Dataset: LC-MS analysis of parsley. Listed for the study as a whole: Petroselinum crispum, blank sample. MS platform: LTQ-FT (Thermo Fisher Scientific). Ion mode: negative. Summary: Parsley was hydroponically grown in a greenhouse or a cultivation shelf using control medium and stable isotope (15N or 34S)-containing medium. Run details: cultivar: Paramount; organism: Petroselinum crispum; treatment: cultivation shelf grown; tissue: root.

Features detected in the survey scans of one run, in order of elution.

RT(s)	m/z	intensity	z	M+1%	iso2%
795	789.660	2.6e4	-	-	-
795	520.717	2.1e4	-	-	-
795	1118.885	1.9e4	-	-	-
795	368.514	1.9e4	-	-	-
795	481.781	1.6e4	-	-	-
797	614.744	5.8e4	-	-	-
797	1245.389	4.6e4	2	79	-
797	719.202	3.7e4	-	-	-
797	812.268	3.4e4	1	44	-
797	432.108	2.9e4	-	-	-
797	549.157	2.6e4	-	-	-
797	517.349	1.9e4	-	-	-
797	480.174	1.8e4	-	-	-
797	325.160	1.6e4	-	-	-
797	425.207	1.3e4	-	-	-
797	251.260	1.3e4	-	-	-
799	1250.395	5.0e4	1	56	-
799	1151.369	3.3e4	2	92	-
799	830.298	2.7e4	-	-	-
799	975.247	2.0e4	-	-	-
799	417.125	1.5e4	-	-	-
801	209.066	5.6e4	-	-	-
801	1007.333	4.9e4	1	54	-
801	935.275	3.6e4	-	-	-
801	1155.357	3.6e4	2	72	-
801	614.200	3.6e4	-	-	-
801	991.348	3.5e4	-	-	-
801	419.141	2.9e4	-	-	-
801	891.255	2.9e4	-	-	-
801	482.104	2.4e4	-	-	-
801	1065.323	2.4e4	2	73	-
801	552.782	2.3e4	-	-	-
801	1232.897	2.1e4	-	-	-
801	502.529	1.7e4	-	-	-
801	881.255	1.7e4	-	-	-
801	980.310	1.4e4	-	-	-
803	1217.408	7.5e4	1	55	21
803	191.056	7.1e4	-	-	-
803	984.296	4.3e4	2	76	-
803	1215.391	3.3e4	-	-	-
803	649.231	3.0e4	1	48	-
803	601.138	2.6e4	-	-	-
803	1105.310	1.9e4	-	-	-
803	633.128	1.5e4	-	-	-
803	345.489	1.4e4	-	-	-
803	368.521	1.3e4	-	-	-
803	539.139	1.3e4	-	-	-
803	325.166	1.3e4	-	-	-
804	943.258	4.7e4	1	40	-
804	813.235	3.1e4	2	62	-
804	1236.383	2.0e4	2	80	-
804	632.205	1.5e4	-	-	-
804	1285.373	1.3e4	-	-	-
806	601.130	4.6e4	-	-	-
806	653.215	2.0e4	1	36	-
806	563.147	1.9e4	-	-	-
806	782.191	1.3e4	-	-	-
806	796.178	1.2e4	-	-	-
808	373.135	4.2e4	-	-	-
808	254.052	3.7e4	-	-	-
808	878.264	1.5e4	-	-	-
808	531.157	1.4e4	-	-	-
810	665.215	6.0e4	1	16	-
810	533.158	4.3e4	-	-	-
810	227.077	4.2e4	-	-	-
810	617.134	3.3e4	-	-	-
810	1123.320	3.2e4	1	40	-
810	861.273	2.4e4	-	-	-
810	533.184	1.8e4	-	-	-
810	976.243	1.6e4	-	-	-
810	763.192	1.5e4	-	-	-
810	921.290	1.5e4	-	-	-
812	371.119	5.1e4	-	-	-
812	781.188	4.1e4	-	-	-
812	519.157	3.8e4	-	-	-
812	789.252	3.2e4	1	27	-
812	536.147	2.8e4	-	-	-
812	634.124	2.3e4	-	-	-
812	959.251	1.9e4	-	-	-
814	732.711	1.8e4	-	-	-
814	329.073	1.4e4	-	-	-
815	179.056	2.9e4	-	-	-
815	863.290	2.6e4	1	34	-
815	830.182	2.0e4	-	-	-
815	488.162	1.8e4	-	-	-
815	474.146	1.3e4	-	-	-
815	789.650	1.3e4	-	-	-
817	829.295	7.1e4	-	-	-
817	439.086	7.1e4	1	13	-
817	403.109	6.7e4	-	-	-
817	179.056	3.5e4	-	-	-
817	1161.268	1.8e4	1	62	-
817	827.267	1.5e4	-	-	-
817	1153.295	1.5e4	-	-	-
817	377.086	1.4e4	-	-	-
819	471.076	7.0e4	-	-	-
819	813.192	6.8e4	1	28	-
819	269.052	6.0e4	-	-	-
819	286.042	5.4e4	-	-	-
819	470.152	5.3e4	1	15	-
819	251.041	3.5e4	-	-	-
819	227.077	3.1e4	-	-	-
819	488.066	2.3e4	-	-	-
819	313.041	1.5e4	-	-	-
819	515.066	1.4e4	-	-	-
821	612.189	6.3e4	1	22	-
821	545.220	2.2e4	-	-	-
821	373.099	2.1e4	-	-	-
821	225.061	1.3e4	-	-	-
823	635.145	4.0e4	-	-	-
823	205.035	2.4e4	-	-	-
823	205.036	2.4e4	-	-	-
825	223.045	4.6e4	-	-	-
825	578.140	4.0e4	-	-	-
825	592.210	2.1e4	-	-	-
825	690.997	2.0e4	-	-	-
825	589.174	1.6e4	-	-	-
827	223.046	6.2e4	-	-	-
827	477.146	4.9e4	-	-	-
827	595.173	4.8e4	-	-	-
827	576.215	4.1e4	-	-	-
827	391.146	4.0e4	-	-	-
827	533.136	2.4e4	-	-	-
827	267.072	2.1e4	-	-	-
829	601.130	5.2e4	-	-	-
829	771.241	4.5e4	-	-	-
829	727.214	3.9e4	-	-	-
829	343.088	3.8e4	-	-	-
829	371.083	2.9e4	-	-	-
829	563.183	2.2e4	-	-	-
829	415.073	2.1e4	-	-	-
829	614.180	1.7e4	-	-	-
829	815.268	1.5e4	-	-	-
829	464.141	1.4e4	-	-	-
831	985.290	5.2e4	-	-	-
831	769.225	4.9e4	1	28	-
831	621.187	3.8e4	-	-	-
831	825.252	3.7e4	-	-	-
831	531.157	3.2e4	-	-	-
831	737.235	3.1e4	-	-	-
831	471.146	2.8e4	-	-	-
831	663.198	2.2e4	-	-	-
831	799.237	2.0e4	-	-	-
831	345.484	1.4e4	-	-	-
831	368.516	1.4e4	-	-	-
833	777.193	6.9e4	1	31	-
833	309.046	6.7e4	-	-	-
833	455.104	5.6e4	-	-	-
833	739.214	4.3e4	-	-	-
833	811.199	4.2e4	-	-	-
833	453.100	4.2e4	-	-	-
833	675.755	4.1e4	-	-	-
833	518.467	3.9e4	-	-	-
833	427.109	3.0e4	-	-	-
833	191.019	2.8e4	-	-	-
833	690.965	2.7e4	-	-	-
833	966.131	2.7e4	-	-	-
833	583.163	2.5e4	-	-	-
833	613.695	2.4e4	2	112	-
833	765.194	2.4e4	-	-	-
833	552.776	2.3e4	-	-	-
833	703.169	2.2e4	-	-	-
833	789.680	2.2e4	-	-	-
833	614.208	2.2e4	-	-	-
833	519.965	2.0e4	-	-	-
833	1381.907	2.0e4	-	-	-
833	519.590	2.0e4	-	-	-
833	441.088	1.9e4	-	-	-
833	1105.537	1.8e4	-	-	-
833	368.522	1.6e4	-	-	-
833	1107.517	1.5e4	-	-	-
833	345.490	1.5e4	-	-	-
833	527.076	1.5e4	-	-	-
833	797.127	1.4e4	-	-	-
833	564.722	1.2e4	-	-	-
833	325.169	1.2e4	-	-	-
835	561.131	6.2e4	1	15	-
835	721.204	5.6e4	-	-	-
835	306.076	5.2e4	-	-	-
835	133.014	4.8e4	-	-	-
835	705.209	4.2e4	-	-	-
835	989.322	4.1e4	-	-	-
835	651.198	3.9e4	-	-	-
835	440.098	3.6e4	-	-	-
835	429.125	3.5e4	-	-	-
835	1046.230	3.3e4	1	40	-
835	857.278	3.3e4	-	-	-
835	552.783	3.2e4	-	-	-
835	690.974	3.0e4	-	-	-
835	649.183	2.7e4	-	-	-
835	476.111	2.6e4	-	-	-
835	557.183	2.5e4	-	-	-
835	665.215	1.5e4	-	-	-
835	341.072	1.4e4	-	-	-
837	593.194	6.1e4	1	19	-
837	1109.364	5.2e4	-	-	-
837	679.230	5.1e4	-	-	-
837	575.147	4.7e4	-	-	-
837	481.087	4.3e4	-	-	-
837	275.022	2.9e4	-	-	-
